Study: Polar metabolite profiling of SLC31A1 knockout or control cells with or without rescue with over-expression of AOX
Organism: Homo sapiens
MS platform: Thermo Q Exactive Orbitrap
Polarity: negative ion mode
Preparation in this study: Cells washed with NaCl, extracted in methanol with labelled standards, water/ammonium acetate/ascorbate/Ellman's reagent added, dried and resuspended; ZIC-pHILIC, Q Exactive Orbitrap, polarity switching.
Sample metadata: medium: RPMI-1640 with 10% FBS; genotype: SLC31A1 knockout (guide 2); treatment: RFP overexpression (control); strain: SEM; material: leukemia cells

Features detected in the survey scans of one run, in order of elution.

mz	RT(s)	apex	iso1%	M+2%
365.073	516	1.0e5	-	-
513.090	516	1.0e5	-	-
325.042	516	9.0e4	-	-
242.176	516	7.8e4	-	-
402.118	516	6.7e4	-	-
88.040	518	9.6e5	-	-
102.020	518	3.8e5	-	-
223.046	518	3.6e5	-	-
91.022	518	3.5e5	-	-
242.080	518	2.5e5	-	-
343.043	518	2.2e5	-	-
460.079	518	2.1e5	-	-
143.035	518	2.0e5	-	-
130.999	518	1.8e5	-	-
197.022	518	1.8e5	-	-
381.108	518	1.5e5	-	-
161.036	518	1.4e5	-	-
135.057	518	1.0e5	-	-
157.087	518	9.3e4	-	-
465.070	518	7.0e4	-	-
318.097	519	3.5e5	-	-
374.082	519	7.2e4	-	-
71.014	519	1.3e6	-	-
192.023	519	1.2e6	16	-
664.120	519	8.8e5	29	4
364.058	519	7.5e5	-	-
171.007	519	7.3e5	-	-
461.075	519	6.6e5	-	-
319.049	519	6.2e5	-	-
218.031	519	4.7e5	-	-
76.970	519	3.9e5	-	-
363.057	519	3.9e5	-	-
266.060	519	3.8e5	25	-
256.096	519	2.1e5	-	-
229.036	519	1.7e5	-	-
278.999	519	1.7e5	-	-
109.041	519	1.3e5	-	-
413.095	519	1.3e5	-	-
362.042	519	1.2e5	-	-
479.086	519	1.2e5	-	-
390.037	519	1.1e5	-	-
237.125	519	1.1e5	-	-
407.064	519	9.9e4	-	-
426.938	519	8.9e4	-	-
251.041	519	8.5e4	-	-
317.033	519	8.2e4	-	-
355.034	519	7.9e4	-	-
297.083	519	7.5e4	-	-
347.026	519	7.5e4	-	-
258.985	519	7.2e4	-	-
417.048	519	7.0e4	-	-
263.041	520	3.4e5	-	-
421.062	520	2.6e5	14	-
318.052	520	1.0e5	-	-
348.063	521	9.6e5	-	-
353.993	521	6.2e5	15	-
449.075	521	4.9e5	17	-
373.078	521	4.4e5	-	-
217.036	521	4.0e5	-	-
88.988	521	3.8e5	-	-
363.038	521	2.9e5	-	-
331.556	521	2.4e5	-	-
361.023	521	2.3e5	-	-
96.977	521	2.2e5	-	-
411.078	521	1.8e5	-	-
387.059	521	1.7e5	-	-
448.079	521	1.7e5	-	-
429.049	521	1.6e5	-	-
389.035	521	1.6e5	-	-
307.068	521	1.5e5	-	-
382.065	521	1.3e5	-	-
442.092	521	1.2e5	-	-
445.078	521	1.2e5	-	-
560.095	521	1.1e5	-	-
346.047	521	1.0e5	-	-
379.070	521	9.8e4	-	-
428.053	521	9.6e4	-	-
269.031	521	9.3e4	-	-
459.090	521	8.3e4	-	-
397.100	521	8.2e4	-	-
555.124	521	7.9e4	-	-
463.080	521	7.7e4	-	-
331.051	522	9.5e4	-	-
175.049	522	6.2e5	-	-
340.061	522	3.6e5	-	-
256.236	522	2.2e5	-	-
437.082	522	1.5e5	-	-
263.002	522	1.5e5	-	-
557.143	523	9.2e4	-	-
152.989	524	6.8e5	-	-
157.014	524	4.0e5	-	-
117.008	524	4.0e5	-	-
73.029	524	3.2e5	-	-
489.069	524	2.8e5	16	-
608.162	524	2.6e5	21	-
618.102	524	1.9e5	-	-
391.053	524	1.9e5	-	-
499.051	525	6.9e4	-	-
405.068	525	4.0e5	-	-
394.064	525	2.6e5	-	-
